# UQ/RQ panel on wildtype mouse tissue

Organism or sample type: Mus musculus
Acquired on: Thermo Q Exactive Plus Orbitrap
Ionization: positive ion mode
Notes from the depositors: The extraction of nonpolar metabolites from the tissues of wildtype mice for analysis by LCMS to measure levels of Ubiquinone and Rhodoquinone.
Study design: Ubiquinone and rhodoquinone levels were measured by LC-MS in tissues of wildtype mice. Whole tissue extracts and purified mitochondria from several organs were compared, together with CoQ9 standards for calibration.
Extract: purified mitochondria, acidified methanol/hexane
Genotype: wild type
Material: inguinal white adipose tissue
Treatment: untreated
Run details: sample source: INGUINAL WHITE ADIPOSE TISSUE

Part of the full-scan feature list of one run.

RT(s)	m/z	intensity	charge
319	776.756	2.7e4	-
319	680.652	2.6e4	-
319	763.678	2.2e4	-
319	804.266	2.1e4	1
319	725.656	2.1e4	-
319	960.843	2.0e4	-
319	807.742	2.0e4	-
320	720.693	4.3e4	1
320	748.703	3.8e4	-
320	798.694	2.1e4	-
320	703.659	2.0e4	1
320	674.513	1.5e4	-
320	760.702	1.5e4	-
320	859.705	5.4e4	-
320	880.742	4.9e4	-
320	934.708	4.9e4	-
320	816.696	3.0e4	-
320	821.739	2.6e4	-
320	683.961	2.2e4	-
321	710.514	4.8e4	-
321	853.712	4.8e4	-
321	845.690	4.7e4	-
321	973.719	3.7e4	-
321	736.662	2.9e4	-
321	764.707	2.7e4	-
321	723.498	2.6e4	-
321	823.746	2.4e4	-
321	781.707	2.1e4	-
321	820.771	2.0e4	-
321	929.673	2.0e4	-
321	818.739	1.7e4	-
321	751.711	1.4e4	-
321	977.729	1.4e4	-
321	600.487	3.8e4	-
321	635.462	3.6e4	-
321	955.680	3.1e4	-
321	710.639	2.3e4	1
321	667.685	1.8e4	-
322	632.542	3.9e4	-
322	794.609	3.2e4	-
322	748.562	2.9e4	-
322	732.542	2.9e4	-
322	835.598	2.9e4	-
322	817.702	2.5e4	-
322	825.720	2.4e4	-
322	744.582	1.9e4	-
322	777.581	1.9e4	-
322	693.461	1.6e4	-
323	799.698	3.6e4	1
323	647.418	3.5e4	-
323	780.689	3.0e4	1
323	764.554	1.4e4	-
323	758.566	1.4e4	-
323	614.486	4.6e4	-
323	621.444	4.3e4	1
323	963.679	3.3e4	-
323	820.744	2.0e4	-
323	649.438	2.0e4	-
323	618.603	1.6e4	-
323	719.544	1.5e4	-
324	666.697	4.2e4	-
324	613.489	3.2e4	-
324	643.496	2.9e4	-
324	831.741	1.9e4	-
324	824.735	1.7e4	-
324	984.273	1.6e4	-
324	648.440	1.5e4	-
324	964.811	1.4e4	-
325	658.636	3.4e4	1
325	792.750	2.8e4	-
325	755.669	2.0e4	-
325	742.631	1.6e4	-
325	636.626	1.6e4	-
325	804.737	1.3e4	-
325	697.562	5.2e4	1
325	716.551	3.2e4	-
325	978.700	2.4e4	-
325	796.541	2.3e4	-
326	994.794	4.3e4	1
326	672.528	4.3e4	-
326	617.502	2.9e4	1
326	846.746	1.7e4	-
326	790.585	1.5e4	-
326	741.665	1.4e4	-
326	689.515	1.3e4	-
326	999.759	1.3e4	-
326	751.701	1.3e4	-
326	973.745	5.5e4	-
326	857.736	5.0e4	-
326	989.694	5.0e4	1
326	971.793	3.5e4	-
326	975.735	3.5e4	1
326	810.720	2.4e4	-
326	605.524	2.1e4	-
326	778.733	2.0e4	-
326	762.706	1.9e4	-
326	619.434	1.8e4	-
326	774.581	1.7e4	-
326	957.792	1.6e4	-
326	753.677	1.3e4	-
326	608.395	1.3e4	-
327	722.488	5.0e4	-
327	679.482	3.3e4	-
327	861.615	3.2e4	-
327	958.827	3.1e4	-
327	982.654	2.5e4	-
327	753.515	2.5e4	-
327	619.424	1.8e4	-
327	669.621	1.8e4	-
327	775.570	1.8e4	-
327	993.692	1.7e4	-
327	725.674	1.6e4	-
327	608.628	1.6e4	-
327	831.724	1.6e4	-
328	977.716	5.0e4	1
328	854.736	4.1e4	-
328	751.530	2.6e4	-
328	696.665	2.6e4	1
328	748.550	2.4e4	-
328	776.733	2.4e4	-
328	766.730	2.1e4	-
328	767.533	1.9e4	-
328	722.702	1.8e4	-
328	649.439	1.8e4	-
328	774.719	1.7e4	-
328	724.694	1.6e4	-
328	955.661	1.6e4	-
328	997.816	1.4e4	-
328	908.246	1.3e4	-
328	909.240	1.3e4	1
328	694.677	3.1e4	-
328	811.716	2.1e4	-
328	749.713	2.0e4	-
328	797.709	2.0e4	-
328	960.838	1.8e4	-
328	754.670	1.3e4	-
329	981.653	3.4e4	-
329	730.562	2.6e4	-
329	821.743	1.7e4	-
329	813.720	1.6e4	-
329	659.510	1.6e4	-
329	695.672	1.6e4	-
329	643.508	1.5e4	-
329	959.803	1.4e4	-
329	929.790	3.1e4	-
329	751.522	2.6e4	-
329	828.710	2.5e4	-
329	974.806	2.4e4	-
329	647.502	1.9e4	-
329	961.736	1.5e4	-
330	600.470	4.1e4	-
330	934.829	3.5e4	-
330	954.795	3.2e4	-
330	810.556	3.1e4	-
330	983.677	1.8e4	-
330	634.638	1.8e4	-
330	790.739	1.6e4	-
331	948.798	4.2e4	-
331	806.758	2.2e4	-
331	794.742	1.6e4	-
331	653.480	1.4e4	-
331	819.592	1.3e4	-
331	852.764	3.9e4	1
331	679.677	3.8e4	-
331	726.457	3.5e4	-
331	683.633	2.9e4	-
331	826.729	1.8e4	-
331	661.498	1.7e4	-
331	677.471	1.5e4	-
331	796.705	1.4e4	-
331	781.706	1.4e4	-
331	649.442	1.4e4	-
331	823.747	1.3e4	-
332	776.756	2.4e4	1
332	750.727	2.2e4	-
332	797.727	1.9e4	-
333	953.735	4.4e4	-
333	799.714	2.4e4	-
333	766.703	1.5e4	-
334	854.745	2.6e4	-
334	838.616	2.6e4	-
334	824.738	1.9e4	-
334	689.533	1.5e4	-
334	821.657	6.0e4	-
334	795.631	4.9e4	-
334	931.674	4.5e4	-
334	858.775	3.7e4	-
334	812.632	3.1e4	1
334	796.658	2.7e4	-
334	846.756	2.4e4	-
334	831.743	1.9e4	-
334	806.773	1.8e4	-
334	992.710	1.8e4	-
334	824.752	1.8e4	-
334	787.608	1.6e4	-
334	741.677	1.4e4	-
334	735.527	1.3e4	-
334	984.680	1.3e4	-
335	957.661	5.2e4	1
335	792.587	3.4e4	-
335	769.609	2.5e4	1
335	825.716	2.1e4	1
335	811.595	2.1e4	-
335	746.557	2.1e4	-
335	711.585	1.6e4	1
335	780.726	1.4e4	-
335	730.694	1.3e4	-
336	851.738	3.4e4	-
336	853.745	2.8e4	-
336	628.606	2.7e4	1
336	822.649	2.3e4	-
336	651.659	1.9e4	-
336	877.750	6.0e4	-
336	837.616	4.8e4	-
336	933.679	3.7e4	-
336	764.686	3.3e4	1
336	954.791	2.9e4	-
336	760.577	2.2e4	-
336	791.554	2.0e4	-
336	786.601	1.9e4	-
336	693.468	1.8e4	-
336	780.717	1.6e4	-
336	960.682	1.4e4	-
336	964.813	1.4e4	-
337	970.790	5.3e4	1
337	975.742	4.5e4	-
337	953.764	4.0e4	-
337	991.714	2.6e4	-
337	690.675	2.5e4	1
337	849.761	2.4e4	-
337	785.593	2.3e4	-
337	746.710	1.3e4	-
337	618.370	1.9e4	-
337	731.694	1.4e4	-
338	861.740	2.9e4	-
338	976.732	2.3e4	-
338	820.786	2.1e4	-
338	832.758	1.4e4	-
339	906.773	4.7e4	-
339	814.652	2.2e4	-
339	804.755	1.5e4	-
339	602.524	5.2e4	-
339	850.764	5.1e4	-
339	669.514	5.0e4	1
339	840.763	3.0e4	1
339	823.762	1.8e4	-
339	879.767	1.4e4	-
340	808.710	3.3e4	-
340	762.558	2.6e4	-
340	792.754	2.2e4	1
340	809.724	2.1e4	-
340	813.647	2.0e4	-
340	661.510	2.0e4	-
340	959.681	1.9e4	-
340	696.651	1.8e4	-
340	755.681	1.6e4	-
340	940.760	5.7e4	-
340	673.523	1.9e4	-
340	619.531	1.7e4	1
340	733.546	1.4e4	-
341	942.831	4.1e4	-
341	855.742	2.3e4	-
341	750.738	2.3e4	-
341	793.608	2.2e4	-
341	673.648	2.1e4	-
341	605.405	1.7e4	1
341	797.541	1.4e4	-
341	751.730	1.3e4	-
342	943.821	3.2e4	-
342	793.598	3.0e4	-
342	723.503	3.0e4	-
342	649.432	2.1e4	-
342	935.698	5.5e4	-
342	945.855	5.0e4	-
342	617.519	3.0e4	1
342	977.748	2.8e4	1
342	631.555	2.1e4	-
343	972.817	5.6e4	1
343	647.418	4.8e4	1
343	860.749	2.6e4	-
343	993.711	2.1e4	-
343	748.557	2.0e4	-
343	905.658	1.8e4	-
343	677.482	1.6e4	-
343	994.738	1.5e4	-
344	886.727	4.7e4	-
344	720.728	4.6e4	1
344	675.665	4.4e4	-
344	796.525	2.3e4	-
344	782.712	1.6e4	-
344	794.610	1.5e4	-
344	749.745	1.3e4	-
344	697.647	5.7e4	1
344	748.755	2.7e4	-
344	806.759	2.2e4	-
344	700.549	2.1e4	-
344	777.582	1.7e4	-
344	611.619	1.7e4	-
344	623.386	1.7e4	-
344	695.444	1.6e4	-
344	811.576	1.4e4	-
344	822.757	1.4e4	-
344	804.736	1.4e4	-
344	687.543	1.3e4	-
344	797.712	1.3e4	-
345	600.472	3.9e4	-
345	855.738	1.8e4	-
345	643.517	1.7e4	-
345	778.735	1.4e4	-
345	884.785	3.6e4	-
345	830.740	3.4e4	1
345	984.667	2.8e4	-
345	762.742	2.7e4	-
345	699.550	1.6e4	-
345	832.773	1.5e4	-
345	763.552	1.5e4	-
345	798.714	1.3e4	-
346	683.525	2.3e4	-
346	958.673	1.6e4	-
346	750.724	1.3e4	-
346	669.512	1.3e4	-
347	950.809	3.4e4	-
347	632.634	1.5e4	-
347	877.665	5.1e4	-
347	914.741	4.4e4	-
347	907.706	3.9e4	-
347	830.731	3.4e4	1
347	861.710	3.4e4	-
347	630.625	2.5e4	-
347	851.642	2.4e4	-
347	631.549	2.3e4	-
347	738.539	2.3e4	-
347	931.658	2.2e4	-
347	881.771	2.2e4	-
347	790.756	1.9e4	1
347	629.501	1.9e4	-
347	774.588	1.8e4	-
347	699.410	1.7e4	-
347	790.583	1.5e4	-
347	794.749	1.4e4	-
347	694.685	1.3e4	-
348	932.829	4.0e4	-
348	908.764	3.1e4	-
348	820.770	1.9e4	1
348	744.579	1.8e4	-
348	764.560	1.4e4	-
349	974.814	3.0e4	-
349	975.798	2.7e4	-
349	924.280	1.3e4	-
349	643.615	1.4e4	-
349	665.584	1.4e4	1
349	761.581	1.3e4	-
350	930.815	3.9e4	1
350	776.575	1.8e4	-
350	636.661	1.5e4	-
350	983.673	4.0e4	-
350	977.758	2.1e4	-
350	973.801	1.7e4	-
350	647.495	1.6e4	-
351	621.433	3.1e4	-
351	934.824	2.9e4	-
351	985.671	2.6e4	-
351	621.632	2.5e4	1
351	684.537	2.1e4	-
351	649.424	2.0e4	-
351	623.503	1.5e4	-
351	819.590	1.5e4	-
351	854.585	1.5e4	-
352	910.728	3.7e4	-
352	881.791	2.4e4	-
352	776.746	1.9e4	1
352	767.536	1.7e4	-
352	757.465	1.4e4	-
352	955.720	3.6e4	-
352	835.579	2.1e4	-
352	645.507	1.8e4	-
352	687.435	1.5e4	-
352	697.538	1.4e4	-
352	879.281	1.3e4	-
352	780.565	1.3e4	-
352	878.283	1.3e4	-
353	661.500	2.1e4	-
353	639.408	1.6e4	-
353	863.620	1.6e4	-
353	735.528	1.4e4	-
354	878.719	5.2e4	-
354	642.514	3.3e4	-
354	848.795	2.0e4	-
354	832.633	1.5e4	-
354	733.541	1.4e4	-
354	674.433	1.4e4	-
355	600.490	4.0e4	-
355	660.494	3.0e4	-
355	707.706	1.9e4	-
355	622.416	1.4e4	-
355	766.528	4.8e4	-
355	910.696	4.5e4	-
355	885.693	4.2e4	-
355	625.397	4.2e4	1
355	621.442	3.7e4	-
